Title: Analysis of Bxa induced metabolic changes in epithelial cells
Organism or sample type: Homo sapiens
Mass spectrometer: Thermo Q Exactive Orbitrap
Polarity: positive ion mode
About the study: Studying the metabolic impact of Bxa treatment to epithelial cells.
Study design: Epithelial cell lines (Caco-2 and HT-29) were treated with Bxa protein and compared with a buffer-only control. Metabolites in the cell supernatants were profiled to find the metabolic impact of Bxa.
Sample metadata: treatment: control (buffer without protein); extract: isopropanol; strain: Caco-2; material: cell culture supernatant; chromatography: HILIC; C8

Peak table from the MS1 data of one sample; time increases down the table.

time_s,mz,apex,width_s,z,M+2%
215,211.189,1.1e5,1,-,-
216,137.046,1.9e5,4,-,-
218,151.096,1.4e5,2,-,-
218,124.052,8.1e4,14,1,-
218,80.049,5.2e4,13,-,-
218,194.070,2.0e4,10,-,-
223,173.078,7.4e4,4,1,-
223,192.052,1.1e5,3,-,-
223,295.119,2.0e4,18,-,-
224,296.115,8.2e4,17,-,-
224,209.138,3.9e4,19,-,-
225,152.100,2.8e4,15,-,-
226,424.364,4.4e4,89,-,-
227,123.053,3.2e4,3,-,-
228,543.321,5.2e4,18,-,-
229,133.086,2.3e4,17,-,-
229,168.123,6.4e4,15,-,-
229,158.027,5.9e4,13,-,-
229,89.060,5.4e4,16,-,-
230,542.318,2.0e5,17,-,-
230,173.078,8.5e4,8,-,-
231,687.216,3.5e4,6,1,-
232,173.079,7.4e4,3,-,-
233,192.052,9.4e4,19,-,-
233,496.421,4.3e4,59,1,-
233,313.105,3.9e4,20,-,-
233,482.406,1.2e5,74,-,-
233,515.170,1.2e5,33,-,-
233,472.276,2.7e4,17,-,-
234,196.170,1.8e5,2,-,-
234,438.379,7.6e4,91,-,-
235,267.180,3.5e4,17,1,-
235,139.050,2.2e4,11,-,-
235,414.301,4.2e4,13,-,-
235,163.133,8.1e4,8,-,-
236,433.315,2.2e4,13,-,-
236,549.065,2.5e4,40,-,-
236,196.170,1.7e5,7,-,-
236,121.040,2.1e4,11,-,-
237,270.191,3.3e4,15,-,-
